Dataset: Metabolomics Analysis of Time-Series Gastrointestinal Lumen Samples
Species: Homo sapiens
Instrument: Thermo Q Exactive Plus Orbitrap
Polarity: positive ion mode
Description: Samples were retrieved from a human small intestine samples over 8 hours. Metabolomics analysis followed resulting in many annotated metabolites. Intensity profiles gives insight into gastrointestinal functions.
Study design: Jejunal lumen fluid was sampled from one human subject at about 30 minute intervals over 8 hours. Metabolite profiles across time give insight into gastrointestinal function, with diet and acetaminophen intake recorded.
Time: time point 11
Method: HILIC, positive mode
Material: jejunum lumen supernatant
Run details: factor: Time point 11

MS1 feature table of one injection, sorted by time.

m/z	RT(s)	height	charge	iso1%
60.0447	189	7.1e5	-	-
134.0967	189	5.7e5	-	-
88.0759	189	2.9e6	-	-
135.1019	190	8.4e5	1	8
61.0400	191	1.5e6	-	-
132.1022	191	1.1e6	-	-
60.0447	191	7.2e5	-	-
214.1460	191	5.8e5	-	-
88.0759	192	3.0e6	-	-
74.0966	192	1.7e6	-	-
230.1030	192	1.3e6	1	14
202.1443	192	6.5e5	-	-
214.1498	192	5.2e5	-	-
132.1022	193	2.8e6	1	8
118.0655	194	2.3e6	-	-
214.0805	194	1.5e6	-	-
431.3941	194	2.3e6	1	27
60.0447	196	7.3e5	1	4
344.3168	196	8.8e5	1	24
91.0694	196	7.3e5	-	-
123.1004	196	8.2e5	-	-
101.0793	197	5.9e5	-	-
426.3587	197	3.0e6	1	26
163.1332	198	1.0e6	-	-
204.1025	199	1.2e6	-	-
87.0442	199	1.2e6	-	-
88.0759	199	3.0e6	-	-
91.0694	199	2.0e6	1	5
147.1212	200	2.0e6	1	3
102.1279	200	1.3e6	-	-
192.0693	200	9.2e5	-	-
122.1002	200	5.1e5	-	-
118.0654	201	2.7e6	-	-
178.1231	201	4.6e5	-	-
214.1499	201	4.5e5	-	-
88.0759	202	2.9e6	-	-
74.0966	202	1.8e6	-	-
214.1022	202	9.4e5	-	-
77.0388	202	1.6e6	1	7
266.1030	202	1.2e6	1	13
185.0813	202	6.0e5	1	14
88.1123	203	8.5e5	-	-
424.3431	204	8.7e5	1	30
191.0707	204	5.9e5	1	14
570.3109	205	7.0e5	1	32
74.0966	205	1.6e6	-	-
88.0759	206	2.9e6	-	-
230.1030	206	1.3e6	1	17
403.3621	206	2.5e6	1	25
400.3433	207	7.1e5	1	30
60.0447	207	8.0e5	-	-
74.0966	208	1.6e6	-	-
88.1123	208	8.1e5	-	-
398.3274	208	6.5e5	1	26
132.1022	209	5.4e5	-	-
224.0923	209	4.9e5	-	-
431.3927	211	8.4e5	1	29
60.0447	211	7.0e5	-	-
319.1296	212	5.6e5	1	25
154.0502	212	4.3e5	-	-
310.1505	212	6.2e5	1	15
426.3588	213	1.2e6	1	27
74.0966	213	1.7e6	-	-
296.1348	213	1.2e6	1	13
164.1074	213	1.1e6	-	-
287.0745	213	4.8e5	-	-
214.0358	213	4.5e5	-	-
118.0655	214	2.4e6	-	-
88.0759	214	3.0e6	-	-
212.1036	215	2.1e6	1	9
271.1771	215	6.4e5	1	16
534.3471	215	5.7e5	-	-
209.0927	216	1.1e6	-	-
259.2024	216	9.0e5	1	18
195.0769	216	8.8e5	-	-
342.2647	217	6.6e5	1	23
242.1004	219	9.4e5	1	9
245.0960	219	5.5e5	-	-
358.2960	220	2.7e6	1	24
163.1332	220	1.1e6	-	-
382.2961	220	6.8e5	1	26
88.0759	220	2.9e6	-	-
120.0811	220	6.7e5	1	13
375.3306	221	2.4e6	1	24
74.0966	221	1.7e6	-	-
403.3621	221	1.2e6	1	28
370.2961	222	2.1e6	1	23
88.1123	222	8.5e5	1	5
214.0325	222	5.7e5	1	12
150.0917	222	4.6e5	-	-
356.2803	222	4.4e5	1	21
184.1086	222	4.4e5	1	7
465.3332	224	7.2e5	1	28
61.0400	224	5.7e5	-	-
245.1501	226	6.5e5	-	-
290.2082	226	5.8e5	-	-
168.0659	226	4.9e5	-	-
123.1000	226	8.4e5	1	4
111.0919	229	6.0e5	1	14
178.1231	230	2.4e6	1	14
